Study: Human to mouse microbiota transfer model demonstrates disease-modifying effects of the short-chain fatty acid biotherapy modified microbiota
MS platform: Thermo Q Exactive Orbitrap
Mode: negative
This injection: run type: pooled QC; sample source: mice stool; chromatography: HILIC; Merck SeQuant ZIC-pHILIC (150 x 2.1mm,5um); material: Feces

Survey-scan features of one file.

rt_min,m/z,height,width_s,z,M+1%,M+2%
8.00,174.0972,4.7e5,6,-,-,-
8.00,287.0395,3.3e5,4,-,-,-
8.00,123.0562,3.0e5,7,-,-,-
8.02,238.0352,1.4e6,14,-,-,-
8.02,326.0879,5.2e5,25,-,-,-
8.02,280.0944,4.9e5,13,-,-,-
8.02,229.0351,4.3e5,17,-,-,-
8.02,143.0712,4.1e5,40,-,-,-
8.02,414.0865,4.1e5,16,-,-,-
8.02,116.0503,3.6e5,9,-,-,-
8.03,144.0452,2.2e6,14,-,-,-
8.03,272.0759,1.7e6,17,-,-,-
8.03,316.0819,1.4e6,16,-,-,-
8.03,318.1667,9.2e5,36,-,-,-
8.03,266.0893,7.7e5,12,-,-,-
8.03,177.0402,4.9e5,27,-,-,-
8.03,353.1350,4.6e5,7,-,-,-
8.03,227.1034,3.7e5,12,-,-,-
8.03,172.0401,3.4e5,9,-,-,-
8.03,196.0280,3.2e5,8,-,-,-
8.05,304.6141,2.3e6,21,2,41,-
8.05,230.0756,1.7e6,23,1,25,-
8.05,328.0853,9.2e5,21,-,-,-
8.05,131.0371,7.4e5,9,-,-,-
8.05,403.1236,7.3e5,33,-,-,-
8.05,277.2171,4.8e5,104,-,-,-
8.05,218.0749,4.6e5,9,-,-,-
8.05,302.0593,4.5e5,7,-,-,-
8.05,340.1393,4.5e5,18,-,-,-
8.05,85.0292,3.7e5,14,-,-,-
8.05,344.1818,3.6e5,15,-,-,-
8.05,231.1236,3.5e5,14,-,-,-
8.06,384.1295,4.4e5,102,-,-,-
8.06,265.0708,3.9e5,5,-,-,-
8.06,637.3063,3.6e5,7,-,-,-
8.08,212.0327,1.9e6,13,-,-,-
8.08,193.0979,8.1e5,17,-,-,-
8.08,361.1295,6.8e5,19,-,-,-
8.08,320.1341,4.5e5,16,-,-,-
8.08,371.0971,4.5e5,51,-,-,-
8.08,135.0449,4.2e5,45,-,-,-
8.08,298.1288,4.0e5,14,-,-,-
8.08,282.0285,3.8e5,11,-,-,-
8.08,228.0510,3.8e5,19,-,-,-
8.08,297.5631,3.6e5,10,-,-,-
8.08,318.1500,3.3e5,12,-,-,-
8.08,318.0657,3.2e5,10,-,-,-
8.09,152.9861,8.4e5,14,-,-,-
8.09,595.1285,5.8e5,19,-,-,-
8.09,398.1696,4.4e5,15,-,-,-
8.09,117.0192,4.1e5,17,-,-,-
8.09,234.0434,3.9e5,10,-,-,-
8.09,379.0984,3.9e5,15,-,-,-
8.11,301.0919,1.4e6,33,-,-,-
8.11,210.0881,1.1e6,24,-,-,-
8.11,237.1240,7.6e5,30,-,-,-
8.11,437.1561,4.4e5,32,-,-,-
8.11,292.0831,4.0e5,34,-,-,-
8.11,337.1397,3.9e5,8,-,-,-
8.11,226.1081,3.8e5,22,-,-,-
8.11,293.1504,3.3e5,5,-,-,-
8.11,274.1409,3.2e5,17,-,-,-
8.12,111.0198,2.7e6,13,-,-,-
8.12,227.0671,1.7e6,14,-,-,-
8.12,341.1474,9.0e5,31,-,-,-
8.12,223.0718,6.8e5,30,-,-,-
8.12,245.0122,6.8e5,15,-,-,-
8.12,439.1716,6.0e5,52,-,-,-
8.12,333.0073,5.2e5,24,-,-,-
8.12,633.2931,4.1e5,20,-,-,-
8.12,193.0174,4.1e5,6,-,-,-
8.12,118.9806,3.6e5,5,-,-,-
8.12,250.0828,2.8e5,7,-,-,-
8.14,175.0246,2.3e6,15,-,-,-
8.14,258.1451,2.3e6,59,-,-,-
8.14,206.0125,1.8e6,16,-,-,-
8.14,305.6134,3.5e5,15,-,-,-
8.14,167.0459,3.3e5,49,-,-,-
8.15,114.0685,9.5e5,15,-,-,-
8.15,351.1814,5.3e5,22,-,-,-
8.15,436.1242,3.9e5,14,-,-,-
8.15,599.1512,3.7e5,11,-,-,-
8.15,211.0080,3.4e5,36,-,-,-
8.15,246.0440,3.4e5,6,-,-,-
8.15,514.3267,2.8e5,7,-,-,-
8.17,115.0399,1.4e6,34,-,-,-
8.17,675.3884,1.4e6,18,1,37,-
8.17,247.0608,6.1e5,15,-,-,-
8.17,210.0157,5.1e5,48,-,-,-
8.17,421.1600,4.7e5,16,-,-,-
8.17,205.0349,4.2e5,15,-,-,-
8.18,311.1242,3.0e6,24,-,-,-
8.18,255.0878,1.9e6,20,-,-,-
8.18,229.1441,1.9e6,15,-,-,-
8.18,242.0664,1.8e6,32,-,-,-
8.18,199.0720,8.6e5,42,-,-,-
8.18,278.1146,8.4e5,24,-,-,-
8.18,251.0228,7.7e5,16,-,-,-
8.18,311.1040,7.6e5,16,-,-,-
8.18,218.0126,6.5e5,16,-,-,-
